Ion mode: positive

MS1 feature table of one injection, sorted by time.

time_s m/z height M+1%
168 292.086 9.5e3 -
168 589.782 9.0e3 88
168 126.990 5.6e3 -
168 575.316 5.5e3 61
168 670.894 4.9e3 81
168 520.255 4.7e3 83
168 422.733 4.6e3 56
168 330.043 7.5e3 -
168 273.951 6.2e3 -
168 257.975 5.4e3 -
168 406.680 3.9e3 61
169 618.124 3.7e3 79
169 195.961 3.6e3 -
169 771.419 4.2e3 -
169 405.686 4.0e3 -
169 618.296 3.8e3 -
169 578.309 1.0e4 99
169 236.999 6.1e3 -
169 433.987 6.1e3 51
169 434.233 6.0e3 -
169 215.092 5.5e3 -
169 772.421 4.4e3 -
170 351.230 7.0e3 38
170 549.820 6.8e3 -
170 118.064 6.6e3 -
170 481.260 2.4e4 22
170 498.944 2.2e4 84
170 682.360 5.7e3 62
170 493.276 5.4e3 -
170 440.051 4.1e3 -
170 747.908 1.0e4 80
170 471.945 7.4e3 89
170 511.592 6.1e3 86
170 383.948 4.7e3 43
170 682.367 4.5e3 78
170 488.475 4.0e3 -
170 488.227 3.8e3 60
171 235.178 1.1e4 -
171 459.989 4.8e3 -
171 335.460 4.1e3 -
171 675.579 3.7e3 -
171 300.492 3.6e3 -
171 431.998 2.2e4 21
171 597.990 1.2e4 25
171 308.480 1.1e4 25
171 299.492 9.6e3 -
171 563.152 6.3e3 -
171 459.996 5.2e3 -
171 563.320 5.0e3 -
171 388.008 4.7e3 -
171 316.486 3.6e3 -
172 554.929 4.8e3 -
172 581.285 3.6e3 -
172 554.262 1.0e4 -
172 565.604 7.0e3 -
172 333.795 4.4e3 -
172 500.191 5.4e3 54
172 491.502 4.1e3 -
172 630.345 3.6e3 -
172 469.753 2.1e4 -
172 469.503 1.9e4 52
172 804.362 1.7e4 80
172 322.354 1.5e4 -
172 322.553 1.2e4 -
172 403.437 1.1e4 -
172 796.381 9.4e3 88
172 625.664 9.0e3 95
172 663.329 7.8e3 72
172 823.336 7.3e3 91
172 815.360 5.7e3 96
172 566.285 5.7e3 -
172 543.904 5.5e3 99
172 406.675 4.9e3 48
172 412.680 4.7e3 -
172 487.893 4.3e3 71
172 470.252 4.3e3 -
172 501.607 4.2e3 87
172 565.786 3.9e3 -
173 360.189 2.3e4 55
173 539.779 1.3e4 55
173 549.232 1.3e4 97
173 398.946 1.1e4 28
173 531.256 1.1e4 88
173 398.693 9.8e3 71
173 442.560 8.7e3 73
173 623.061 7.0e3 44
173 322.752 6.2e3 -
173 622.812 5.8e3 -
173 521.037 5.8e3 -
173 388.947 5.4e3 -
173 886.522 5.2e3 59
173 594.804 4.8e3 77
173 541.904 4.4e3 67
173 408.186 4.0e3 -
173 562.958 5.2e3 -
173 499.599 5.2e3 75
173 416.246 7.3e3 45
173 577.302 4.5e3 79
174 769.887 4.7e3 -
174 218.974 4.4e3 -
